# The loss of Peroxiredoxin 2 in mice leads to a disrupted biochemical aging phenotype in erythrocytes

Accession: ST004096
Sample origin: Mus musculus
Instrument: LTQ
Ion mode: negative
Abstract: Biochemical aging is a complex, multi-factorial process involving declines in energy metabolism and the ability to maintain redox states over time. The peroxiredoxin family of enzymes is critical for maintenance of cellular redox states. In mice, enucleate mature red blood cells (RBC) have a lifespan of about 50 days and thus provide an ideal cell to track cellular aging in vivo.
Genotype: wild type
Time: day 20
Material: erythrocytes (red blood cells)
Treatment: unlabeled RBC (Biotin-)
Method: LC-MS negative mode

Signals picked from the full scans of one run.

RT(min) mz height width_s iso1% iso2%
5.65 476.4 1.7e4 2 - -
5.65 889.5 1.6e4 2 - -
5.65 651.0 1.4e4 3 - -
5.66 283.3 7.1e6 2 19 2
5.66 566.9 4.1e5 2 31 -
5.66 329.1 7.1e4 3 - -
5.66 172.4 3.0e4 43 - -
5.66 784.4 2.7e4 6 46 -
5.66 565.5 2.3e4 3 - -
5.66 628.9 1.8e4 2 20 -
5.66 301.1 1.6e4 2 - -
5.67 328.9 5.0e4 4 - -
5.67 164.2 2.0e4 58 - -
5.67 405.5 2.3e4 33 - -
5.68 331.3 1.2e5 33 - -
5.68 349.4 2.2e4 2 16 -
5.68 652.7 1.6e4 11 - -
5.68 718.6 1.6e4 37 - -
5.68 409.4 1.4e4 5 - -
5.69 445.4 1.3e5 39 - -
5.69 311.4 1.8e4 2 31 -
5.69 309.4 5.0e4 2 26 -
5.69 514.7 2.8e4 2 - -
5.70 453.3 3.6e4 2 37 13
5.70 496.3 2.9e4 2 - -
5.70 528.4 2.2e4 3 38 -
5.70 469.2 1.6e4 3 36 -
5.70 496.9 4.5e4 3 27 -
5.70 857.1 2.6e4 10 - -
5.70 514.0 1.9e4 2 - -
5.71 859.0 1.6e4 4 - -
5.72 835.0 4.3e4 7 - -
5.73 219.3 1.5e5 3 16 -
5.73 372.7 1.4e4 8 - -
5.73 355.2 2.5e4 2 39 -
5.73 842.1 2.1e4 9 - -
5.73 105.9 2.0e4 5 - -
5.73 627.3 1.5e4 6 - -
5.74 334.6 3.8e4 2 23 -
5.74 478.3 2.0e4 3 38 -
5.75 856.2 3.0e4 4 - -
5.75 617.9 2.9e4 2 48 -
5.75 604.0 2.4e4 2 - -
5.75 339.4 1.7e4 5 27 -
5.75 793.7 1.6e4 6 - -
5.75 528.3 3.2e4 2 29 15
5.75 778.1 2.9e4 11 - -
5.75 293.2 2.4e4 3 - -
5.75 855.6 1.4e4 3 - -
5.76 763.1 4.1e4 11 - -
5.77 593.9 4.8e4 2 29 -
5.77 859.4 4.0e4 4 - -
5.77 452.4 2.1e4 2 - -
5.77 777.0 6.7e4 11 - -
5.77 245.3 4.6e4 2 20 -
5.77 297.4 3.0e4 2 - -
5.77 443.3 1.9e4 3 35 -
5.77 579.9 1.5e4 3 - -
5.78 874.6 4.6e4 39 - -
5.78 740.5 1.5e4 9 - -
5.80 861.1 5.2e4 17 - -
5.80 617.9 2.1e4 2 44 -
5.80 739.5 1.4e4 8 - -
5.81 710.9 3.0e4 2 52 19
5.81 604.1 1.6e4 2 45 -
5.81 792.5 1.6e4 12 - -
5.81 621.7 1.4e4 42 - -
5.82 478.3 4.7e4 2 27 -
5.82 697.1 1.4e4 2 - -
5.82 528.4 1.6e4 2 - -
5.83 738.4 2.8e4 9 - -
5.83 536.6 1.8e4 12 - -
5.83 776.4 1.8e4 3 - -
5.83 835.5 1.5e4 8 - -
5.84 593.9 3.0e4 2 39 -
5.84 580.1 2.5e4 2 28 16
5.84 564.6 1.5e4 16 - -
5.84 632.8 1.5e4 14 - -
5.85 135.1 1.8e4 40 - -
5.85 662.7 1.5e4 30 - -
5.85 560.6 1.4e4 39 - -
5.86 459.4 1.6e4 3 48 -
5.86 282.5 1.5e4 4 - -
5.87 350.6 8.8e4 2 20 -
5.87 403.4 6.3e4 38 - -
5.87 185.2 2.9e4 58 - -
5.87 349.6 2.5e4 2 - -
5.87 759.6 3.7e4 39 66 -
5.87 789.5 2.8e4 38 - -
5.87 373.1 1.4e4 5 - -
5.90 860.0 9.3e4 17 - -
5.90 846.2 4.5e4 19 - -
5.90 517.5 2.4e4 39 - -
5.91 106.0 2.0e4 7 - -
5.91 570.0 1.9e4 2 36 -
5.92 311.4 1.2e5 2 24 -
5.93 474.1 3.6e4 2 33 -
5.93 862.1 2.8e4 26 - -
5.93 847.2 2.6e4 22 - -
5.93 845.5 2.0e4 7 - -
5.93 179.1 1.5e4 50 - -
5.94 859.2 3.1e4 13 - -
5.94 460.2 2.1e4 2 - -
5.94 474.9 1.6e4 3 - -
5.94 473.4 1.7e4 4 - -
5.95 173.0 7.2e4 33 - -
5.95 648.7 4.5e4 34 - -
5.95 620.6 3.2e4 28 - -
5.95 879.9 1.7e4 14 48 -
5.96 406.5 2.2e4 12 - -
5.97 345.4 2.3e5 38 - -
5.98 856.3 3.0e4 4 - -
5.98 559.5 2.9e4 38 - -
5.98 647.7 2.0e4 16 - -
5.98 596.0 2.0e4 3 - -
5.98 716.5 1.6e4 11 - -
5.99 555.8 3.4e4 3 36 -
5.99 845.4 1.6e4 13 - -
6.00 480.3 8.3e4 2 37 8
6.00 339.3 3.3e4 2 21 -
6.00 717.5 3.0e4 30 - -
6.00 500.0 2.9e4 2 24 -
6.00 649.7 2.3e4 35 - -
6.00 367.4 2.2e4 4 34 -
6.01 569.9 6.8e4 2 27 8
6.01 556.1 6.6e4 2 18 -
6.01 857.6 3.5e4 9 - -
6.01 541.9 2.5e4 3 38 -
6.03 858.9 2.1e4 3 - -
6.04 346.4 7.0e4 37 - -
6.04 395.4 1.6e4 2 - -
6.05 858.1 3.5e4 12 - -
6.05 646.6 2.3e4 27 - -
6.05 844.2 1.5e4 17 - -
6.06 766.5 2.1e4 13 - -
6.08 806.3 3.7e4 5 58 -
6.08 404.4 2.7e4 39 - -
6.08 596.0 1.7e4 2 37 26
6.08 582.1 1.4e4 2 42 -
6.09 396.8 2.2e4 3 - -
6.10 884.0 1.9e4 9 54 -
6.10 137.1 1.4e4 59 - -
6.11 832.6 1.3e5 8 - -
6.11 831.6 1.2e5 14 - -
6.11 186.1 4.2e4 55 - -
6.11 165.1 3.8e4 54 - -
6.12 415.4 7.3e4 7 30 -
6.12 124.1 4.5e4 48 - -
6.12 347.4 2.3e4 36 - -
6.12 805.1 1.4e4 8 - -
6.13 791.5 1.6e4 17 - -
6.14 277.2 2.2e4 44 - -
6.14 883.8 1.7e4 7 - -
6.14 373.3 1.7e4 5 - -
6.15 831.1 3.4e4 6 - -
6.15 790.6 2.6e4 19 - -
6.18 819.2 2.8e4 13 - -
6.18 735.2 2.1e4 7 - -
6.18 831.6 1.3e5 6 - -
6.18 832.9 1.2e5 5 54 -
6.18 506.5 1.4e4 7 - -
6.18 804.6 1.4e4 6 - -
6.19 465.4 1.2e5 2 32 9
6.19 184.1 3.0e4 51 - -
6.19 734.6 1.5e4 3 - -
6.19 527.1 1.4e4 2 - -
6.20 782.4 1.1e5 4 51 15
6.20 749.0 2.9e4 3 - -
6.20 526.7 2.4e4 2 52 -
6.20 166.1 1.7e4 55 - -
6.20 818.1 6.0e4 11 - -
6.22 820.2 2.2e4 9 - -
6.22 105.9 2.0e4 5 - -
6.22 406.7 1.5e4 8 29 -
6.23 832.4 2.0e5 5 38 18
6.23 831.0 1.8e4 4 - -
6.25 857.5 2.4e4 5 64 -
6.25 409.4 1.4e5 3 31 9
6.25 873.6 5.7e4 39 - -
6.25 808.0 1.5e4 5 - -
6.26 764.5 5.0e4 5 42 -
6.27 854.4 5.2e4 3 57 23
6.30 159.1 3.4e4 41 - -
6.30 145.0 1.6e5 7 - -
6.30 228.9 2.9e4 6 - -
6.31 161.1 1.7e4 48 - -
6.36 163.2 2.0e4 61 - -
6.37 183.2 2.3e4 54 - -
6.40 213.2 5.5e5 10 13 2
6.40 190.3 1.4e5 6 12 3
6.40 189.4 2.5e4 7 - -
6.40 252.5 1.5e4 15 - -
6.43 254.4 1.9e5 17 - -
6.43 253.4 7.4e4 15 - -
6.51 158.3 3.5e4 5 - -
6.54 103.2 2.1e4 60 - -
6.54 151.1 1.9e4 70 - -
6.54 133.2 6.6e4 17 - -
6.71 122.3 1.7e4 5 - -
7.22 122.4 2.0e4 4 - -
